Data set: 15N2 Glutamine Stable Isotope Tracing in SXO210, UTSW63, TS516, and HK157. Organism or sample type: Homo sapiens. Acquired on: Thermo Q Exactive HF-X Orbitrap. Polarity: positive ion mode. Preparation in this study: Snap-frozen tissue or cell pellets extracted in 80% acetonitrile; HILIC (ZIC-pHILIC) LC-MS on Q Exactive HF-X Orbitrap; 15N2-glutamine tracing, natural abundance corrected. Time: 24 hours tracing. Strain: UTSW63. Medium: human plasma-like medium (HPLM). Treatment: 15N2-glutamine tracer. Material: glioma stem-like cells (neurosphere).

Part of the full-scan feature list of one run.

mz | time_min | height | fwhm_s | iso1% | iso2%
103.058 | 8.27 | 1.8e5 | 8 | - | -
149.057 | 8.27 | 1.7e5 | 6 | - | -
171.076 | 8.27 | 1.7e5 | 8 | - | -
226.037 | 8.27 | 1.6e5 | 7 | - | -
414.987 | 8.27 | 1.6e5 | 6 | - | -
393.005 | 8.27 | 1.4e5 | 7 | - | -
317.081 | 8.27 | 1.3e5 | 7 | - | -
420.996 | 8.27 | 1.2e5 | 9 | - | -
210.079 | 8.27 | 1.1e5 | 9 | - | -
227.063 | 8.27 | 9.3e4 | 9 | - | -
504.178 | 8.27 | 8.6e4 | 8 | - | -
147.589 | 8.27 | 8.3e4 | 6 | - | -
373.973 | 8.27 | 7.7e4 | 5 | - | -
543.069 | 8.27 | 6.9e4 | 8 | - | -
290.267 | 8.27 | 5.1e4 | 8 | - | -
148.092 | 8.29 | 1.9e5 | 9 | - | -
374.094 | 8.29 | 1.8e5 | 6 | - | -
245.953 | 8.29 | 1.7e5 | 7 | - | -
358.120 | 8.29 | 1.7e5 | 9 | - | -
269.017 | 8.29 | 1.1e5 | 9 | - | -
405.021 | 8.29 | 1.1e5 | 8 | - | -
209.996 | 8.29 | 1.0e5 | 8 | - | -
436.969 | 8.29 | 1.0e5 | 6 | - | -
345.104 | 8.29 | 7.8e4 | 6 | - | -
229.979 | 8.31 | 2.9e5 | 9 | - | -
79.989 | 8.31 | 9.1e4 | 132 | - | -
144.065 | 8.31 | 6.3e4 | 22 | - | -
169.133 | 8.33 | 3.1e4 | 14 | - | -
162.075 | 8.35 | 1.1e5 | 14 | - | -
118.068 | 8.35 | 4.0e4 | 13 | - | -
97.028 | 8.35 | 3.6e4 | 19 | - | -
260.906 | 8.35 | 3.5e4 | 18 | - | -
291.067 | 8.37 | 4.4e4 | 8 | - | -
258.983 | 8.37 | 3.4e4 | 9 | - | -
195.122 | 8.37 | 3.2e4 | 7 | - | -
360.148 | 8.37 | 2.8e4 | 10 | - | -
93.070 | 8.37 | 2.1e4 | 6 | - | -
199.990 | 8.39 | 1.6e5 | 7 | - | -
533.076 | 8.39 | 1.1e5 | 8 | - | -
74.023 | 8.39 | 8.0e4 | 6 | - | -
527.068 | 8.39 | 7.0e4 | 9 | - | -
549.050 | 8.39 | 5.6e4 | 8 | - | -
209.956 | 8.39 | 5.1e4 | 7 | - | -
122.096 | 8.39 | 3.8e4 | 13 | - | -
303.902 | 8.39 | 3.1e4 | 15 | - | -
497.016 | 8.39 | 2.7e4 | 7 | - | -
74.024 | 8.39 | 2.5e4 | 5 | - | -
376.896 | 8.39 | 2.1e4 | 12 | - | -
289.896 | 8.39 | 2.0e4 | 5 | - | -
330.045 | 8.40 | 1.7e5 | 7 | - | -
215.964 | 8.40 | 1.2e5 | 9 | - | -
431.070 | 8.40 | 1.1e5 | 7 | - | -
308.063 | 8.40 | 8.7e4 | 8 | - | -
322.909 | 8.40 | 7.3e4 | 14 | - | -
231.937 | 8.40 | 6.0e4 | 7 | - | -
116.034 | 8.40 | 5.7e4 | 6 | - | -
508.043 | 8.40 | 5.4e4 | 6 | - | -
82.945 | 8.40 | 5.0e4 | 9 | - | -
253.084 | 8.40 | 4.9e4 | 6 | - | -
486.062 | 8.40 | 3.6e4 | 5 | - | -
512.991 | 8.40 | 3.3e4 | 10 | - | -
333.027 | 8.40 | 2.8e4 | 5 | - | -
151.096 | 8.40 | 2.6e4 | 9 | - | -
214.983 | 8.40 | 2.2e4 | 16 | - | -
524.018 | 8.40 | 2.1e4 | 5 | - | -
464.080 | 8.42 | 5.6e4 | 6 | - | -
352.027 | 8.42 | 4.1e4 | 9 | - | -
172.975 | 8.42 | 4.1e4 | 31 | - | -
231.096 | 8.42 | 3.1e4 | 12 | - | -
294.876 | 8.42 | 2.8e4 | 16 | - | -
442.855 | 8.42 | 2.7e4 | 14 | - | -
452.878 | 8.42 | 2.7e4 | 15 | - | -
206.066 | 8.42 | 2.6e4 | 25 | - | -
114.892 | 8.42 | 2.6e4 | 7 | - | -
378.070 | 8.42 | 2.0e4 | 5 | - | -
276.118 | 8.44 | 2.4e5 | 7 | - | -
298.099 | 8.44 | 5.5e4 | 8 | - | -
335.036 | 8.44 | 5.3e4 | 11 | - | -
176.875 | 8.44 | 3.0e4 | 27 | - | -
254.979 | 8.44 | 2.7e4 | 26 | - | -
96.927 | 8.44 | 2.7e4 | 12 | - | -
354.856 | 8.44 | 2.7e4 | 11 | - | -
156.980 | 8.44 | 2.2e4 | 9 | - | -
107.966 | 8.44 | 2.2e4 | 13 | - | -
371.036 | 8.44 | 1.9e4 | 5 | - | -
375.007 | 8.46 | 2.6e5 | 9 | 13 | -
372.070 | 8.46 | 2.0e5 | 11 | - | -
104.109 | 8.46 | 8.8e4 | 12 | - | -
661.080 | 8.46 | 8.5e4 | 7 | - | -
398.849 | 8.46 | 7.1e4 | 12 | - | -
287.053 | 8.46 | 6.9e4 | 9 | - | -
314.073 | 8.46 | 6.1e4 | 7 | - | -
104.110 | 8.46 | 6.0e4 | 11 | - | -
683.061 | 8.46 | 5.6e4 | 8 | - | -
349.054 | 8.46 | 5.4e4 | 9 | - | -
396.989 | 8.46 | 4.6e4 | 8 | - | -
199.998 | 8.46 | 4.1e4 | 8 | - | -
368.000 | 8.46 | 4.0e4 | 11 | - | -
406.955 | 8.46 | 3.9e4 | 8 | - | -
105.104 | 8.46 | 3.1e4 | 14 | - | -
514.109 | 8.46 | 3.1e4 | 8 | - | -
184.919 | 8.46 | 3.0e4 | 13 | - | -
82.052 | 8.46 | 2.9e4 | 12 | - | -
468.852 | 8.46 | 2.9e4 | 12 | - | -
357.018 | 8.46 | 2.6e4 | 8 | - | -
396.841 | 8.46 | 2.5e4 | 7 | - | -
319.876 | 8.46 | 2.2e4 | 18 | - | -
81.033 | 8.46 | 2.1e4 | 9 | - | -
164.091 | 8.46 | 2.0e4 | 19 | - | -
337.886 | 8.46 | 1.9e4 | 16 | - | -
390.981 | 8.48 | 1.8e5 | 11 | - | -
80.948 | 8.48 | 1.3e5 | 16 | - | -
112.895 | 8.48 | 8.9e4 | 16 | - | -
304.898 | 8.48 | 8.2e4 | 18 | 25 | -
338.882 | 8.48 | 8.0e4 | 18 | - | -
320.872 | 8.48 | 7.2e4 | 18 | 23 | -
412.962 | 8.48 | 6.6e4 | 7 | - | -
346.018 | 8.48 | 5.9e4 | 13 | - | -
246.155 | 8.48 | 5.7e4 | 18 | - | -
337.048 | 8.48 | 5.0e4 | 8 | - | -
382.875 | 8.48 | 4.9e4 | 8 | - | -
278.902 | 8.48 | 4.4e4 | 14 | - | -
705.042 | 8.48 | 4.1e4 | 6 | - | -
177.951 | 8.48 | 3.8e4 | 26 | - | -
104.113 | 8.48 | 3.6e4 | 9 | - | -
328.080 | 8.48 | 3.1e4 | 13 | - | -
200.893 | 8.48 | 2.8e4 | 12 | - | -
276.995 | 8.48 | 2.7e4 | 5 | - | -
285.118 | 8.48 | 2.6e4 | 5 | - | -
326.998 | 8.48 | 2.4e4 | 7 | - | -
336.846 | 8.48 | 2.0e4 | 19 | - | -
412.888 | 8.48 | 2.0e4 | 12 | - | -
160.901 | 8.50 | 2.1e5 | 20 | - | -
217.081 | 8.50 | 1.3e5 | 9 | - | -
205.081 | 8.50 | 1.2e5 | 8 | - | -
315.066 | 8.50 | 1.2e5 | 13 | - | -
104.109 | 8.50 | 1.2e5 | 15 | - | -
518.898 | 8.50 | 5.9e4 | 15 | - | -
305.016 | 8.50 | 5.7e4 | 7 | - | -
244.932 | 8.50 | 5.3e4 | 14 | - | -
349.006 | 8.50 | 5.1e4 | 12 | - | -
98.918 | 8.50 | 4.6e4 | 15 | - | -
390.080 | 8.50 | 3.7e4 | 9 | - | -
375.936 | 8.50 | 3.6e4 | 16 | - | -
162.899 | 8.50 | 3.2e4 | 18 | - | -
195.961 | 8.50 | 2.5e4 | 15 | - | -
118.063 | 8.50 | 2.5e4 | 21 | - | -
513.943 | 8.50 | 2.4e4 | 8 | - | -
400.885 | 8.50 | 2.4e4 | 12 | - | -
167.996 | 8.50 | 2.2e4 | 11 | - | -
166.086 | 8.52 | 2.5e4 | 12 | - | -
118.089 | 8.52 | 2.4e4 | 9 | - | -
94.065 | 8.52 | 2.2e4 | 9 | - | -
250.008 | 8.54 | 2.6e4 | 6 | - | -
390.876 | 8.54 | 2.4e4 | 7 | - | -
230.247 | 8.54 | 2.3e4 | 15 | - | -
516.025 | 8.56 | 4.7e4 | 12 | - | -
262.150 | 8.56 | 3.6e4 | 12 | - | -
118.110 | 8.56 | 2.3e4 | 23 | - | -
239.105 | 8.56 | 2.2e4 | 9 | - | -
190.070 | 8.58 | 2.0e5 | 7 | - | -
207.971 | 8.58 | 2.0e5 | 13 | - | -
228.026 | 8.58 | 1.5e5 | 7 | - | -
472.061 | 8.58 | 1.5e5 | 9 | - | -
204.086 | 8.58 | 6.2e4 | 9 | - | -
146.980 | 8.58 | 3.5e4 | 18 | - | -
271.102 | 8.58 | 2.7e4 | 19 | - | -
122.085 | 8.58 | 2.3e4 | 11 | - | -
327.008 | 8.60 | 1.8e5 | 7 | - | -
241.984 | 8.60 | 1.6e5 | 12 | - | -
220.003 | 8.60 | 1.5e5 | 12 | - | -
263.966 | 8.60 | 1.1e5 | 11 | - | -
494.044 | 8.60 | 9.6e4 | 9 | - | -
342.982 | 8.60 | 6.2e4 | 8 | - | -
367.939 | 8.60 | 4.4e4 | 8 | - | -
172.152 | 8.60 | 4.1e4 | 19 | - | -
402.948 | 8.60 | 3.9e4 | 5 | - | -
324.044 | 8.60 | 3.8e4 | 7 | - | -
509.983 | 8.60 | 3.2e4 | 5 | - | -
499.056 | 8.60 | 3.0e4 | 6 | - | -
283.044 | 8.62 | 2.8e5 | 7 | - | -
305.026 | 8.62 | 2.2e5 | 7 | - | -
120.966 | 8.62 | 1.5e5 | 12 | - | -
277.138 | 8.62 | 1.2e5 | 7 | - | -
364.992 | 8.62 | 1.2e5 | 9 | - | -
343.011 | 8.62 | 9.1e4 | 9 | - | -
239.919 | 8.62 | 9.1e4 | 12 | - | -
217.937 | 8.62 | 8.4e4 | 12 | - | -
345.958 | 8.62 | 8.4e4 | 12 | - | -
205.034 | 8.62 | 7.7e4 | 9 | - | -
386.974 | 8.62 | 4.9e4 | 9 | - | -
361.931 | 8.62 | 4.3e4 | 9 | - | -
506.922 | 8.62 | 4.1e4 | 7 | - | -
380.937 | 8.62 | 3.9e4 | 7 | - | -
262.102 | 8.62 | 3.8e4 | 9 | - | -
383.913 | 8.62 | 3.6e4 | 7 | - | -
488.000 | 8.62 | 3.4e4 | 6 | - | -
450.955 | 8.62 | 3.1e4 | 7 | - | -
510.017 | 8.62 | 3.1e4 | 6 | - | -
323.976 | 8.62 | 3.1e4 | 12 | - | -
